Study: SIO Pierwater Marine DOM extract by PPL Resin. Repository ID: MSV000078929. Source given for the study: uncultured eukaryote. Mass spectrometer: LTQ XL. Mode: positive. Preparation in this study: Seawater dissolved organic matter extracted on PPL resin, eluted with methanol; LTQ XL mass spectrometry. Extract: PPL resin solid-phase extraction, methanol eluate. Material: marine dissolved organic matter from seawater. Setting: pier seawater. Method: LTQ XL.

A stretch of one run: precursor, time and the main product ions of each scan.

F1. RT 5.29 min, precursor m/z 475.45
high (>33%):
457.337, 443.263, 431.262
mid (8-33%):
415.286, 458.441, 401.274, 413.417, 444.324, 387.253
low (<8%):
439.309, 399.339, 347.323, 373.278, 416.283

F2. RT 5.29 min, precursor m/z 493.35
high (>33%):
461.285, 475.280, 433.251
mid (8-33%):
449.350, 419.189, 431.401, 417.337
low (<8%):
405.265, 463.372, 457.328, 391.399, 335.368, 389.242, 347.349

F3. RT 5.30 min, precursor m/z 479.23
high (>33%):
447.286, 461.305
mid (8-33%):
419.245, 435.338, 405.324, 417.314, 391.223
low (<8%):
403.382, 443.282, 451.378, 375.297, 433.313, 421.402, 449.431

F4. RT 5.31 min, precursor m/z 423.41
high (>33%):
391.272, 405.259, 363.359
mid (8-33%):
379.273, 392.327, 406.357, 349.296, 395.262, 335.287, 293.280
low (<8%):
359.304, 305.183, 377.459, 281.232

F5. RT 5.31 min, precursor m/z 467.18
high (>33%):
435.255, 449.247
mid (8-33%):
407.264, 423.251, 405.320, 393.320, 431.321, 448.424
low (<8%):
379.327, 391.281, 421.266, 406.329, 450.315, 335.071

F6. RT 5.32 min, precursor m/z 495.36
high (>33%):
463.260, 477.250
mid (8-33%):
435.262, 451.278, 421.423, 433.255
low (<8%):
419.258, 449.170, 445.325, 420.777, 459.379, 407.325, 393.168, 391.185

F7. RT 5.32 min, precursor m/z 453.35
high (>33%):
435.381, 421.261
mid (8-33%):
322.334, 393.214, 409.262, 436.349
low (<8%):
422.286, 379.197, 417.429, 391.366, 365.105, 403.302, 349.254, 407.295

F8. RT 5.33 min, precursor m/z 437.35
high (>33%):
405.277, 419.257, 377.329
mid (8-33%):
393.302, 363.272, 420.317, 375.300, 361.267, 406.275
low (<8%):
401.426, 394.295, 387.292, 323.176, 333.261

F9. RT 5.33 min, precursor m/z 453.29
high (>33%):
435.362, 421.227
mid (8-33%):
393.260, 422.329, 379.415, 409.413, 436.262
low (<8%):
365.227, 408.789, 349.219, 391.350, 417.160, 425.306, 380.363

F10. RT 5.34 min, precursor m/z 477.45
high (>33%):
445.171, 459.270, 433.271
mid (8-33%):
417.265, 415.255, 403.275, 446.306, 389.346, 401.305, 441.369, 373.308
low (<8%):
375.328, 447.373, 460.274

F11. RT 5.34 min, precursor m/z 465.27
high (>33%):
433.236, 447.297, 405.204
mid (8-33%):
421.329, 403.298, 391.260, 389.299, 361.302
low (<8%):
377.263, 415.375, 419.221, 337.166, 363.196, 335.198

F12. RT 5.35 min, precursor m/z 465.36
high (>33%):
433.256, 447.322, 421.245
mid (8-33%):
405.338, 391.368, 403.261, 377.400
low (<8%):
429.271, 361.266, 363.277, 419.316, 389.297, 333.274, 437.273

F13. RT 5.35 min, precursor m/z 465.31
high (>33%):
433.247, 447.232
mid (8-33%):
421.282, 405.274, 391.261, 403.211, 377.277, 437.395, 389.353
low (<8%):
361.303, 435.370, 335.282, 415.445, 429.275

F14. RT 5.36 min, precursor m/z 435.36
high (>33%):
403.209, 417.283, 404.239
mid (8-33%):
418.312, 375.261, 391.354, 373.289, 376.254, 361.241, 392.370, 347.144, 389.283
low (<8%):
377.177, 385.269

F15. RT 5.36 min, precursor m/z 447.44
high (>33%):
415.232, 416.279, 430.226, 429.273, 403.270, 412.393
mid (8-33%):
387.337, 404.335, 373.272, 388.319, 385.293, 386.361, 389.314, 359.352

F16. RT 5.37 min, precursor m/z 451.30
high (>33%):
419.245, 433.263
mid (8-33%):
407.308, 391.256, 377.267, 389.270, 420.282, 415.257
low (<8%):
434.195, 363.248, 347.333, 323.219, 421.406, 375.326

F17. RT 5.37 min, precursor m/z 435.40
high (>33%):
403.243, 417.307, 375.213
mid (8-33%):
391.340, 373.272, 361.275, 404.244, 376.355, 407.202, 347.328, 399.216, 333.314
low (<8%):
389.338, 418.386

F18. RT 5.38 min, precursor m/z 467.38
high (>33%):
435.339, 449.246
mid (8-33%):
407.351, 393.274, 423.435, 405.172, 379.204, 431.387
low (<8%):
439.385, 391.379, 437.403, 365.326, 422.828, 421.365

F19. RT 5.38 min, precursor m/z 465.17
high (>33%):
433.266, 447.398, 421.421
mid (8-33%):
405.163, 391.322, 432.476, 403.182, 389.112, 377.296, 420.669
low (<8%):
448.422, 361.273, 363.144, 437.298

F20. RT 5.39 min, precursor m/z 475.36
high (>33%):
457.371, 443.309, 431.270
mid (8-33%):
362.363, 415.266, 458.340, 413.252
low (<8%):
425.253, 401.260, 399.376, 447.256, 439.255, 445.301, 444.269

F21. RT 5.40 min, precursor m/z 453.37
high (>33%):
435.374, 421.246
mid (8-33%):
422.276, 436.320, 393.310, 379.325, 322.342, 409.327, 394.299
low (<8%):
418.401, 391.274, 425.443, 380.351, 437.386

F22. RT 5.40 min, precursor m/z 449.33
high (>33%):
417.208, 431.245, 405.386, 389.325
mid (8-33%):
387.315, 375.385, 373.284, 418.268, 403.263, 432.324
low (<8%):
413.312, 361.397, 419.337, 363.201

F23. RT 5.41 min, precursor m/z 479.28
high (>33%):
447.370, 461.289, 435.211, 419.222
mid (8-33%):
405.242, 417.338, 391.269, 375.316
low (<8%):
377.344, 321.310, 446.728, 421.347, 443.276, 361.344

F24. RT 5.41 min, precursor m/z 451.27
high (>33%):
419.207, 433.263, 391.288
mid (8-33%):
407.250, 377.315, 420.291, 434.414, 389.242, 405.366, 347.353, 392.370, 378.282, 423.249
low (<8%):
375.218

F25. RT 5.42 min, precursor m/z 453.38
high (>33%):
421.228, 435.349
mid (8-33%):
393.306, 436.196, 422.224, 379.261, 409.381, 365.359, 391.287, 322.354, 228.203, 417.185, 425.374, 394.349

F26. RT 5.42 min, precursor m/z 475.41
high (>33%):
457.379, 443.356, 475.414
mid (8-33%):
431.290, 362.242, 415.246, 413.288, 458.501, 401.231
low (<8%):
347.419, 439.368, 387.378, 425.339, 411.386

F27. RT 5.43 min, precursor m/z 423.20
high (>33%):
391.211, 405.199
mid (8-33%):
379.319, 363.272, 349.310, 335.304, 387.366, 361.251
low (<8%):
406.299, 373.404, 377.333, 359.248, 395.290, 347.241

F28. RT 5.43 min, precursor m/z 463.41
high (>33%):
431.232, 445.275, 419.224
mid (8-33%):
403.233, 432.308, 401.303, 389.280, 404.276, 446.319, 387.158, 375.348
low (<8%):
413.217, 402.348, 420.317

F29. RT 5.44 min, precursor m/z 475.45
high (>33%):
457.347, 443.230, 431.341
mid (8-33%):
362.283, 458.305, 415.325, 444.275, 413.284, 439.284, 399.285
low (<8%):
363.377, 445.258, 347.324, 387.317

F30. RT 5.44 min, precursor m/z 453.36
high (>33%):
435.382, 421.276, 393.313
mid (8-33%):
379.223, 409.333, 436.344, 365.325, 391.367, 422.402, 417.354, 349.243
low (<8%):
389.284, 423.403, 228.060
